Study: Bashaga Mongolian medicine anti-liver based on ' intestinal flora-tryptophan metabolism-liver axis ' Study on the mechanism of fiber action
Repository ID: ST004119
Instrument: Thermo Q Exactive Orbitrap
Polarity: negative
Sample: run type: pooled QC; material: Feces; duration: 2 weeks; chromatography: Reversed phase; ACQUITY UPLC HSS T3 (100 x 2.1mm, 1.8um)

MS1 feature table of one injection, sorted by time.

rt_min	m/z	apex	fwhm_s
1.86	163.8460	5.1e4	24
1.86	148.9178	5.1e4	27
1.86	205.8525	5.0e4	24
1.86	200.8582	4.8e4	21
1.86	291.8838	4.1e4	24
1.86	384.0787	4.0e4	21
1.86	123.9453	3.8e4	46
1.86	258.9018	3.7e4	21
1.86	207.8318	3.0e4	21
1.86	125.8979	3.0e4	21
1.86	286.8966	3.0e4	19
1.86	244.8846	3.0e4	17
1.86	153.0217	2.9e4	19
1.86	189.8700	2.8e4	15
1.86	316.7788	2.5e4	19
1.86	341.8363	2.5e4	17
1.86	186.8554	2.4e4	10
1.86	305.8608	2.3e4	8
1.86	144.8720	2.3e4	19
1.86	116.8936	2.2e4	15
1.86	170.9406	2.2e4	19
1.86	185.9255	2.2e4	13
1.90	251.8458	3.9e5	24
1.90	483.1359	3.2e5	13
1.90	178.8332	2.9e5	27
1.90	216.8533	2.6e5	49
1.90	146.9649	2.3e5	30
1.90	276.8678	1.8e5	24
1.90	191.9456	1.5e5	32
1.90	240.9019	1.4e5	32
1.90	261.8511	1.4e5	27
1.90	252.9163	1.3e5	27
1.90	124.8901	1.3e5	30
1.90	157.8620	1.2e5	27
1.90	201.8015	1.1e5	28
1.90	127.8691	1.1e5	26
1.90	204.8632	9.6e4	24
1.90	203.8554	9.2e4	26
1.90	180.8303	7.5e4	28
1.90	234.8557	7.3e4	24
1.90	206.8603	7.2e4	24
1.90	159.8591	6.9e4	24
1.90	220.8342	6.9e4	24
1.90	188.8577	6.2e4	25
1.90	123.9009	6.2e4	25
1.90	113.9251	6.1e4	51
1.90	278.8649	5.7e4	21
1.90	163.9128	5.2e4	24
1.90	116.9316	4.4e4	49
1.90	228.8207	4.3e4	21
1.90	269.9067	4.2e4	21
1.90	162.9129	4.0e4	42
1.90	246.8640	3.8e4	21
1.90	201.9055	3.7e4	27
1.90	205.9354	3.5e4	21
1.90	247.8535	3.5e4	21
1.90	158.8922	3.5e4	24
1.90	233.8795	3.2e4	21
1.90	263.8663	3.2e4	24
1.90	295.8315	3.0e4	21
1.90	145.9226	2.8e4	17
1.90	369.8437	2.7e4	19
1.90	463.9899	2.6e4	13
1.90	263.8767	2.6e4	19
1.90	129.9747	2.5e4	24
1.90	199.8990	2.2e4	15
1.90	181.9167	2.0e4	13
1.94	176.8361	3.3e5	28
1.94	146.0449	2.9e5	19
1.94	217.0826	1.6e5	11
1.94	225.9263	1.3e5	26
1.94	245.9712	8.5e4	25
1.94	270.9107	8.2e4	10
1.94	162.8926	7.7e4	55
1.94	208.9360	7.5e4	30
1.94	278.9922	7.4e4	15
1.94	179.8411	6.8e4	26
1.94	366.1043	6.6e4	9
1.94	104.9268	6.6e4	46
1.94	160.8918	5.0e4	46
1.94	272.9078	4.3e4	15
1.94	304.9841	4.0e4	13
1.94	315.9219	3.9e4	10
1.94	106.9425	3.8e4	40
1.94	277.9843	3.2e4	10
1.94	105.9346	2.9e4	40
1.94	161.8932	2.7e4	26
1.94	164.8945	2.7e4	21
1.94	332.9248	2.7e4	13
1.94	297.9297	2.7e4	13
1.94	171.8653	2.6e4	17
1.94	159.8779	2.6e4	21
1.94	165.9080	2.2e4	19
1.94	218.0119	2.2e4	13
1.97	172.0607	2.5e5	27
1.97	322.1145	2.3e5	27
1.97	262.0021	2.0e5	16
1.97	260.9942	8.5e4	15
1.97	297.9827	6.2e4	13
1.97	215.9962	4.8e4	13
